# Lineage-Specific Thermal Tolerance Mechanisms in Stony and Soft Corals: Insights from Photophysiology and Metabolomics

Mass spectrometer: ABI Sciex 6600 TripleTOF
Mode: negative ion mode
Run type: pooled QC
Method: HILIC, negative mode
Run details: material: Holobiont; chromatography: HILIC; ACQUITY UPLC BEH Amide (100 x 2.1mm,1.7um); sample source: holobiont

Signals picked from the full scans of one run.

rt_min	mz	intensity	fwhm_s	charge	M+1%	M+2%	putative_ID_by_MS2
0.53	321.107	1.3e5	5	-	-	-
0.53	279.062	1.3e5	3	-	-	-
0.53	143.035	1.2e5	3	-	-	-
0.53	538.203	1.0e5	2	-	-	-
0.53	558.103	9.8e4	3	-	-	-
0.53	289.083	7.7e4	7	-	-	-
0.53	397.126	7.5e4	3	-	-	-
0.53	240.087	7.2e4	2	-	-	-
0.53	137.940	7.2e4	3	-	-	-
0.53	677.274	6.2e4	3	-	-	-
0.53	213.040	6.1e4	3	-	-	-
0.53	612.428	4.9e4	4	-	-	-
0.53	165.066	4.6e4	3	-	-	-
0.54	327.164	1.5e6	3	1	20	7
0.54	616.461	4.2e5	3	1	34	-
0.54	1018.552	2.5e5	3	1	77	39
0.54	96.960	2.5e5	6	-	-	-
0.54	189.067	1.4e5	3	1	16	-	C10H9N2O2-
0.54	151.051	1.2e5	5	-	-	-
0.54	631.193	9.7e4	3	-	-	-
0.54	365.098	9.3e4	3	-	-	-
0.54	290.114	8.8e4	5	-	-	-
0.54	233.057	8.7e4	4	-	-	-
0.54	588.427	6.1e4	3	-	-	-
0.54	191.997	4.8e4	4	-	-	-
0.54	255.098	4.6e4	3	-	-	-
0.55	376.153	1.8e7	3	1	18	3
0.55	251.105	7.5e6	3	1	13	2	C12H15N2O4-
0.55	753.312	5.8e6	2	1	40	11
0.55	126.056	1.3e6	3	1	7	-
0.55	124.991	6.5e5	5	-	-	-
0.55	313.148	4.3e5	3	-	-	-	C16H25O4S-
0.55	951.546	4.0e5	3	1	72	39
0.55	492.161	3.7e5	3	1	25	-
0.55	65.999	1.8e5	6	-	-	-
0.55	909.538	1.7e5	2	-	-	-
0.55	446.119	1.3e5	3	-	-	-
0.55	357.156	1.3e5	4	1	21	-
0.55	476.076	1.3e5	2	1	45	-
0.55	649.236	1.2e5	3	1	29	-
0.55	502.152	1.2e5	3	-	-	-
0.55	742.259	1.0e5	3	-	-	-
0.55	714.263	9.4e4	3	-	-	-
0.55	374.960	8.6e4	3	-	-	-
0.55	401.146	7.4e4	3	1	20	-
0.55	300.072	6.2e4	3	-	-	-
0.55	462.150	5.3e4	3	-	-	-
0.55	421.109	4.8e4	3	-	-	-
0.55	205.062	4.8e4	6	-	-	-
0.56	308.090	6.9e6	4	1	15	2	C13H14N3O6-
0.56	180.031	1.9e6	4	1	9	-	C8H6NO4-
0.56	226.073	1.1e6	4	1	13	-	C10H12NO5-
0.56	685.248	7.5e5	3	-	-	-
0.56	367.115	6.6e5	4	1	18	10
0.56	822.531	4.1e5	2	1	49	-
0.56	321.074	4.1e5	4	1	19	-
0.56	630.242	3.5e5	3	-	-	-
0.56	587.217	3.4e5	2	-	-	-
0.56	744.274	3.2e5	3	-	-	-
0.56	739.294	2.6e5	3	-	-	-
0.56	573.219	2.2e5	2	-	-	-
0.56	850.560	2.2e5	3	1	47	-
0.56	222.077	2.0e5	4	-	-	-
0.56	337.104	1.7e5	4	1	15	-
0.56	170.046	1.6e5	3	-	-	-	C7H8NO4-
0.56	339.120	1.1e5	6	-	-	-
0.56	352.072	1.0e5	3	-	-	-
0.56	820.516	1.0e5	2	-	-	-
0.56	249.087	7.9e4	5	-	-	-
0.56	366.097	7.1e4	3	-	-	-
0.56	730.256	4.9e4	3	-	-	-
0.57	294.074	2.0e6	3	1	18	6
0.57	362.136	6.5e5	3	1	25	-
0.57	209.056	5.7e5	5	1	14	-
0.57	196.061	2.4e5	3	-	-	-
0.57	808.513	1.8e5	2	1	46	-
0.57	166.015	1.7e5	3	-	-	-
0.57	142.050	1.5e5	4	-	-	-
0.57	954.534	1.3e5	3	1	66	-
0.57	124.040	1.3e5	6	-	-	-
0.57	518.175	1.2e5	3	-	-	-
0.57	658.472	1.2e5	6	1	38	-
0.57	353.099	1.1e5	6	-	-	-
0.57	241.047	1.1e5	3	-	-	-
0.57	297.137	1.1e5	3	-	-	-
0.57	630.441	1.0e5	8	-	-	-
0.57	228.034	1.0e5	3	-	-	-
0.57	836.544	9.9e4	3	-	-	-
0.57	223.073	8.2e4	5	-	-	-
0.57	403.162	7.6e4	4	-	-	-
0.57	110.976	6.8e4	3	-	-	-
0.57	338.056	6.7e4	3	-	-	-
0.57	572.200	6.6e4	2	-	-	-
0.57	407.123	5.1e4	5	-	-	-
0.57	619.223	5.1e4	3	-	-	-
0.57	219.077	4.8e4	6	-	-	-
0.57	328.062	4.3e4	3	-	-	-
0.58	242.068	1.7e6	3	1	15	-	C10H12NO6-
0.58	138.056	3.6e5	3	-	-	-
0.58	632.456	3.5e5	3	1	39	-
0.58	550.203	3.4e5	3	-	-	-
0.58	789.555	2.9e5	3	1	56	-
0.58	212.057	2.6e5	5	-	-	-
0.58	278.115	2.5e5	5	-	-	-
0.58	660.487	2.3e5	3	1	38	-
0.58	120.009	2.2e5	3	-	-	-
0.58	213.064	1.6e5	2	-	-	-
0.58	152.035	1.4e5	3	-	-	-	C7H6NO3-
0.58	406.126	1.2e5	3	-	-	-
0.58	280.057	1.1e5	3	-	-	-
0.58	307.094	9.0e4	3	-	-	-
0.58	168.030	8.1e4	3	-	-	-
0.58	689.369	7.9e4	3	-	-	-
0.58	282.062	7.1e4	3	-	-	-
0.58	709.283	6.5e4	3	-	-	-
0.58	525.191	6.4e4	7	-	-	-
0.58	671.224	6.4e4	4	-	-	-
0.58	171.012	6.3e4	3	-	-	-
0.58	646.473	4.8e4	3	-	-	-
0.60	761.525	4.9e5	3	1	49	-
0.60	256.082	3.4e5	4	-	-	-	C11H14NO6-
0.60	169.014	2.3e5	2	-	-	-
0.60	364.115	1.7e5	4	-	-	-
0.60	357.172	1.5e5	2	-	-	-
0.60	214.072	1.4e5	3	-	-	-
0.60	787.539	1.4e5	3	-	-	-
0.60	299.089	1.3e5	5	-	-	-
0.60	267.098	1.3e5	4	-	-	-
0.60	239.068	1.1e5	4	-	-	-
0.60	640.335	1.1e5	2	-	-	-
0.60	241.082	1.1e5	2	-	-	-
0.60	188.083	9.4e4	4	-	-	-	C10H10N3O-
0.60	61.989	9.1e4	5	-	-	-
0.60	285.074	8.6e4	3	-	-	-
0.60	174.019	7.6e4	3	-	-	-
0.60	236.021	7.5e4	3	-	-	-
0.60	381.129	6.5e4	5	-	-	-
0.60	255.064	5.7e4	5	-	-	-
0.60	245.056	5.7e4	3	-	-	-
0.60	184.061	5.5e4	3	-	-	-
0.60	192.030	4.8e4	5	-	-	-
0.61	392.146	8.2e5	3	-	-	-
0.61	234.125	3.0e5	4	-	-	-
0.61	905.601	1.8e5	3	1	49	-
0.61	655.446	1.8e5	2	1	43	-
0.61	627.413	1.6e5	3	-	-	-
0.61	238.072	1.4e5	5	-	-	-
0.61	254.067	1.3e5	5	-	-	-
0.61	220.064	1.3e5	4	-	-	-
0.61	207.114	1.1e5	4	-	-	-
0.61	161.072	9.9e4	4	-	-	-	C9H9N2O-
0.61	343.158	9.2e4	4	-	-	-
0.61	270.063	6.4e4	5	-	-	-
0.61	770.292	5.5e4	3	-	-	-
0.61	258.061	5.1e4	5	-	-	-
0.61	379.117	4.8e4	5	-	-	-
0.61	728.245	4.7e4	4	-	-	-
0.62	765.484	1.3e6	2	-	-	-
0.62	763.470	1.0e6	2	-	-	-
0.62	564.331	8.2e5	2	1	32	-
0.62	313.104	6.9e5	4	1	17	-
0.62	283.094	6.3e5	3	-	-	-	C12H15N2O6-
0.62	757.512	4.0e5	2	1	40	-
0.62	793.511	3.6e5	2	-	-	-
0.62	369.130	2.7e5	2	-	-	-
0.62	877.572	2.6e5	3	1	56	-
0.62	198.041	1.3e5	3	-	-	-
0.62	370.146	1.3e5	3	-	-	-
0.62	385.125	1.1e5	3	-	-	-
0.62	551.318	9.9e4	3	-	-	-
0.62	903.584	9.0e4	3	1	56	-
0.62	797.300	8.6e4	2	-	-	-
0.62	234.077	8.1e4	3	-	-	-
0.62	875.556	7.1e4	3	-	-	-
0.62	194.045	6.6e4	3	-	-	-
0.62	445.186	6.0e4	3	-	-	-
0.62	510.173	5.6e4	5	-	-	-
0.62	611.335	5.3e4	3	-	-	-
0.62	667.205	5.1e4	3	-	-	-
0.63	303.234	1.0e7	2	1	20	-
0.63	331.265	5.7e6	3	-	-	-	C22H35O2-
0.63	255.233	3.4e6	3	1	16	7
0.63	301.218	3.3e6	2	1	22	-	C20H29O2-
0.63	253.218	2.8e6	2	1	17	-
0.63	413.291	2.5e6	2	1	28	-
0.63	327.233	1.7e6	2	1	25	-	C22H31O2-
0.63	281.249	1.4e6	2	1	21	-
0.63	227.202	1.1e6	2	1	15	-
0.63	275.202	1.1e6	2	1	22	-
0.63	279.233	9.9e5	2	1	21	-
0.63	305.247	9.1e5	2	-	-	-
0.63	536.299	8.8e5	3	-	-	-
0.63	317.212	8.5e5	3	-	-	-
0.63	365.269	8.4e5	2	1	26	-	C22H37O4-
0.63	399.141	7.4e5	3	-	-	-
0.63	283.263	7.3e5	3	1	25	-
0.63	268.083	7.2e5	4	-	-	-	C12H14NO6-
0.63	335.223	6.7e5	2	1	21	-	C20H31O4-
0.63	345.244	5.9e5	2	-	-	-
0.63	112.040	5.1e5	9	-	-	-
0.63	363.254	5.0e5	2	-	-	-
0.63	277.217	4.8e5	2	-	-	-
0.63	750.544	4.5e5	5	1	46	26	C43H77NO7P-
0.63	319.228	4.2e5	2	-	-	-
0.63	333.207	3.9e5	2	-	-	-	C20H29O4-
0.63	240.088	3.7e5	3	-	-	-
0.63	347.259	3.6e5	2	-	-	-	C22H35O3-
0.63	829.512	3.2e5	2	-	-	-
0.63	307.264	3.2e5	2	-	-	-
0.63	855.526	3.1e5	2	-	-	-
0.63	574.215	3.0e5	2	-	-	-
0.63	315.196	2.9e5	2	-	-	-
0.63	385.259	2.7e5	2	-	-	-
0.63	359.223	2.2e5	2	-	-	-
0.63	524.188	2.1e5	7	-	-	-
0.63	225.186	2.1e5	2	-	-	-
0.63	812.557	2.0e5	2	1	54	-
0.63	330.251	1.9e5	2	-	-	-
0.63	325.202	1.7e5	2	-	-	-
0.63	251.201	1.7e5	2	-	-	-
0.63	222.041	1.6e5	5	-	-	-
0.63	143.035	1.4e5	16	-	-	-
0.63	361.237	1.2e5	2	-	-	-
0.63	224.092	1.2e5	3	-	-	-
0.63	788.298	1.1e5	3	-	-	-
0.63	167.035	1.1e5	3	-	-	-
0.63	769.493	9.8e4	2	-	-	-
0.63	690.260	9.4e4	3	-	-	-
0.63	274.093	9.3e4	5	-	-	-
0.63	273.187	5.3e4	3	-	-	-
0.63	171.042	5.1e4	3	-	-	-
0.63	746.511	4.8e4	4	-	-	-
0.64	722.513	5.6e5	5	1	47	21	C41H74NO7P [M-H]-
0.64	748.528	2.2e5	4	1	52	-	C43H76NO7P [M-H]-
0.64	720.497	1.7e5	4	1	43	-
0.64	291.135	7.3e4	2	-	-	-
0.64	590.209	4.3e4	5	-	-	-
0.65	826.595	4.6e5	5	1	50	33
0.65	824.581	2.5e5	4	1	52	-
0.65	854.626	1.5e5	5	1	55	-
0.65	852.610	1.2e5	4	1	47	-
0.65	850.593	4.8e4	3	-	-	-
0.66	571.311	1.7e5	5	1	35	18
0.66	657.497	1.5e5	3	1	41	-
0.66	569.295	1.1e5	5	1	35	-
0.66	858.606	6.7e4	4	1	48	73
0.66	579.229	5.9e4	4	-	-	-
0.67	511.290	1.8e5	5	1	30	14
0.67	509.274	1.3e5	5	1	34	-
0.67	829.582	8.7e4	5	1	73	29
0.67	832.573	8.3e4	5	1	49	-
0.69	565.214	1.6e5	7	1	30	7
0.71	294.073	4.8e5	3	-	-	-
0.71	362.135	1.2e5	4	-	-	-
0.72	822.527	7.8e4	3	1	51	-
0.73	242.067	1.8e6	3	1	11	3	C10H12NO6-
0.73	138.055	3.3e5	3	1	8	-
0.73	431.129	1.6e5	3	1	21	-
0.74	120.008	1.3e5	4	1	8	-
0.74	166.050	1.1e5	4	1	11	-	C8H8NO3-
0.74	152.035	7.7e4	5	1	12	-	C7H6NO3-
0.74	171.065	6.2e4	3	-	-	-
0.74	808.508	5.7e4	3	1	52	-
0.74	458.139	4.4e4	3	1	26	-
0.75	212.056	1.6e5	3	-	-	-	C9H10NO5-
0.75	409.309	1.1e5	4	1	30	8
0.75	278.113	8.2e4	3	1	15	-
0.75	399.139	7.2e4	3	-	-	-
0.75	234.124	5.8e4	5	1	14	-
0.76	209.056	2.4e5	3	1	11	-
0.76	61.989	1.7e5	8	-	-	-
0.76	228.050	1.2e5	3	-	-	-	C9H10NO6-
0.76	241.082	6.6e4	4	-	-	-
0.76	660.485	6.6e4	3	1	42	-
0.78	331.264	4.3e6	4	1	22	5	C22H35O2-
0.78	248.974	1.1e6	96	1	3	-
0.78	632.454	1.4e5	3	1	40	-
0.78	214.071	1.1e5	5	-	-	-
0.78	406.124	9.6e4	6	1	23	-
0.78	265.147	7.2e4	9	1	13	-
0.78	161.045	6.2e4	7	1	11	-	C6H9O5-
0.78	251.052	5.1e4	5	1	12	-
0.78	520.326	4.7e4	3	1	34	-
0.79	329.248	5.1e5	3	1	26	-
0.79	214.072	8.8e4	6	-	-	-
0.79	492.295	5.7e4	5	1	27	10
0.79	371.188	5.0e4	4	1	24	-
0.79	428.246	5.0e4	3	-	-	-	C20H39NNaO5S-
0.79	210.023	4.9e4	6	1	13	-
0.79	274.092	4.6e4	3	-	-	-
0.79	474.283	4.3e4	3	1	32	67
0.80	303.233	8.1e6	3	1	21	-
0.80	305.246	7.7e5	3	1	20	-
0.80	307.263	2.8e5	3	1	22	-
0.80	224.024	2.4e5	10	-	-	-	C6H10NO6S-
0.80	259.242	1.2e5	3	1	19	-
0.80	309.278	7.2e4	3	1	17	-
0.80	357.172	6.5e4	6	1	16	-
0.81	301.217	2.5e6	3	1	22	-
0.81	281.248	1.4e6	3	1	22	-
0.81	327.232	1.3e6	3	1	26	-
0.81	279.232	9.1e5	3	1	20	-
0.81	283.263	8.8e5	3	1	22	-
0.81	392.145	2.2e5	4	1	20	-
0.81	283.093	1.2e5	3	1	12	-
0.81	364.114	6.8e4	6	-	-	-
0.81	761.524	5.5e4	3	1	50	-
0.82	275.202	1.1e6	3	1	20	-
0.82	277.216	4.2e5	3	1	17	-
0.83	255.233	4.1e6	3	1	16	-
0.83	253.217	3.3e6	3	1	16	-
0.83	251.201	2.9e5	3	1	21	-
0.83	249.185	5.9e4	3	-	-	-
0.83	406.262	4.4e4	5	1	23	-
0.84	227.202	1.9e6	3	1	16	-
0.84	225.186	3.8e5	3	-	-	-
0.84	313.104	2.7e5	4	1	15	-
0.85	849.407	9.2e5	3	1	49	59
0.85	875.424	6.1e5	3	1	52	67
0.85	847.400	4.8e5	3	1	50	-
0.85	276.983	3.8e5	3	1	10	100
0.85	873.416	2.7e5	3	1	52	-
0.85	345.243	2.3e5	4	1	24	-
0.85	827.422	1.6e5	2	1	33	-
0.85	825.408	1.1e5	3	-	-	-
0.85	199.170	9.8e4	3	-	-	-
0.85	829.438	8.7e4	3	-	-	-
0.85	291.134	8.6e4	3	-	-	-
0.85	830.473	8.0e4	3	-	-	-
0.85	829.504	6.2e4	2	-	-	-
0.85	855.522	4.6e4	3	1	49	-
0.86	375.018	6.5e4	3	1	15	100
0.86	341.211	5.8e4	4	1	21	-
0.86	827.490	4.4e4	3	-	-	-
0.87	382.032	6.4e4	3	1	13	-
0.87	380.034	5.8e4	3	1	12	-
0.88	518.076	5.7e4	3	-	-	-
0.88	520.073	5.7e4	3	1	23	-
0.89	413.291	1.6e6	3	1	26	5
0.89	325.201	1.4e5	4	1	18	-	C18H29O5-
0.90	846.498	5.4e4	10	1	40	78
0.91	80.917	1.2e6	13	-	-	-
0.91	78.919	1.1e6	13	-	-	-
0.91	491.066	3.2e5	5	1	22	108
0.91	347.258	1.4e5	4	1	23	-	C22H35O3-
0.92	317.212	3.1e5	5	1	22	-
0.93	315.196	1.1e5	5	1	23	-
0.93	393.029	6.6e4	6	1	15	91
0.94	385.259	2.5e5	4	1	27	3
0.94	292.977	2.1e5	4	1	9	100
0.94	393.130	1.2e5	4	1	22	-
0.94	321.108	6.7e4	8	1	31	-
0.96	363.254	2.1e5	4	1	25	-
0.96	229.004	1.2e5	9	-	-	-
0.97	343.227	4.9e4	4	1	20	-
0.99	267.982	5.9e5	15	1	10	103
1.00	319.228	3.4e5	4	1	21	4
1.00	591.207	6.5e4	11	-	-	-
1.00	301.216	4.7e4	4	1	20	-
1.00	593.214	4.4e4	11	1	24	13
1.00	757.511	4.4e4	12	1	49	-
1.01	289.180	7.8e4	4	1	21	-
1.03	365.269	4.0e5	5	1	25	4	C22H37O4-
1.03	359.222	7.9e4	9	1	25	-
1.04	227.024	7.6e5	12	1	8	-
1.04	383.207	6.7e4	7	1	21	-
1.07	564.329	1.3e5	13	1	30	-	C27H51NO9P-
1.07	169.051	1.1e5	23	-	-	-
1.12	210.008	5.6e4	14	-	-	-
1.13	335.223	3.4e5	11	1	22	-	C20H31O4-
1.14	524.187	5.4e4	15	1	29	-
1.16	536.298	2.0e5	15	1	31	6
1.18	333.207	1.5e5	14	1	22	-	C20H29O4-
1.19	117.019	3.4e5	29	-	-	-	C4H5O4-
1.19	288.073	3.2e5	29	1	17	5	C11H14NO8-
1.19	819.528	6.4e4	13	1	50	24
1.19	311.186	6.1e4	6	1	20	6	C17H27O5-
1.21	306.083	4.6e5	29	1	14	4
1.21	196.061	2.9e5	17	1	12	2	C9H10NO4-
1.21	276.087	5.5e4	22	1	24	-
1.22	240.052	3.5e5	17	1	13	9	C10H10NO6-
1.22	793.513	1.5e5	13	1	47	18
1.22	791.497	4.8e4	13	1	46	-
1.23	377.245	1.2e5	13	1	23	-	C19H38O5P-
1.24	170.046	1.1e5	38	-	-	-	C7H8NO4-
1.24	143.035	7.2e4	54	-	-	-	C6H7O4-
1.25	550.313	8.4e4	13	1	31	-
1.28	125.035	5.4e4	8	1	6	-
1.29	765.483	7.5e5	13	1	42	15
1.29	763.469	6.1e5	13	1	43	-
1.30	392.110	9.2e4	31	1	22	-
1.32	522.282	1.1e5	13	1	28	-
1.40	61.989	1.8e5	66	-	-	-
1.40	868.579	1.3e5	7	1	54	20
1.40	751.553	5.7e4	10	-	-	-
1.43	854.563	7.5e4	7	1	49	19
1.43	307.190	5.7e4	15	1	23	-
1.43	111.020	5.3e4	8	1	5	-
1.44	404.119	9.5e4	15	-	-	-
1.47	627.301	1.1e5	9	1	35	-
